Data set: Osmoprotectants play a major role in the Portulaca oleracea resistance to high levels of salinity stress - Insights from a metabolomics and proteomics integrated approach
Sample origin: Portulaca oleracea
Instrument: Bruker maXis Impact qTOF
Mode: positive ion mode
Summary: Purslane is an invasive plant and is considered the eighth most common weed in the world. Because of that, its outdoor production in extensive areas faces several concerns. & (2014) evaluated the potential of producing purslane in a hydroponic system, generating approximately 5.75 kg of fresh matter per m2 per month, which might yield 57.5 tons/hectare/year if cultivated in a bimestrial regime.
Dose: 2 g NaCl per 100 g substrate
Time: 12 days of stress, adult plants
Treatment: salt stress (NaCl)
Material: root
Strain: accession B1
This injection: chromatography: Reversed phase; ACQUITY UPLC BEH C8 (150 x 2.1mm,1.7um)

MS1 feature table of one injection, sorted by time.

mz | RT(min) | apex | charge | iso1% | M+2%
293.2 | 3.35 | 1.1e3 | - | - | -
960.0 | 3.35 | 8.6e2 | - | - | -
323.1 | 3.36 | 2.6e3 | - | - | -
984.2 | 3.36 | 9.4e2 | - | - | -
479.4 | 3.37 | 1.1e3 | - | - | -
681.5 | 3.37 | 1.0e3 | - | - | -
378.9 | 3.37 | 9.8e2 | - | - | -
942.6 | 3.37 | 9.7e2 | - | - | -
723.5 | 3.37 | 9.8e2 | - | - | -
954.7 | 3.37 | 8.9e2 | - | - | -
983.7 | 3.37 | 8.6e2 | - | - | -
425.4 | 3.38 | 1.2e3 | - | - | -
836.6 | 3.38 | 9.3e2 | - | - | -
759.2 | 3.38 | 8.2e2 | - | - | -
327.2 | 3.39 | 1.4e3 | - | - | -
867.6 | 3.39 | 1.1e3 | - | - | -
301.1 | 3.40 | 2.1e3 | - | - | -
353.3 | 3.40 | 1.0e3 | - | - | -
315.2 | 3.40 | 9.5e2 | - | - | -
732.6 | 3.41 | 1.2e3 | - | - | -
307.2 | 3.41 | 2.1e3 | - | - | -
882.7 | 3.41 | 1.2e3 | - | - | -
425.4 | 3.42 | 1.5e3 | - | - | -
719.5 | 3.42 | 1.3e3 | - | - | -
354.3 | 3.42 | 1.2e3 | - | - | -
436.3 | 3.42 | 1.1e3 | - | - | -
479.4 | 3.42 | 1.0e3 | - | - | -
733.6 | 3.43 | 9.2e2 | - | - | -
941.6 | 3.44 | 1.5e3 | - | - | -
550.6 | 3.44 | 1.4e3 | - | - | -
720.5 | 3.44 | 9.7e2 | - | - | -
603.6 | 3.44 | 8.6e2 | - | - | -
431.2 | 3.45 | 1.0e3 | - | - | -
896.6 | 3.45 | 8.4e2 | - | - | -
301.1 | 3.46 | 1.7e3 | - | - | -
286.1 | 3.46 | 1.6e3 | - | - | -
681.2 | 3.46 | 9.1e2 | - | - | -
760.5 | 3.46 | 8.3e2 | - | - | -
770.6 | 3.46 | 1.4e3 | - | - | -
468.4 | 3.46 | 1.0e3 | - | - | -
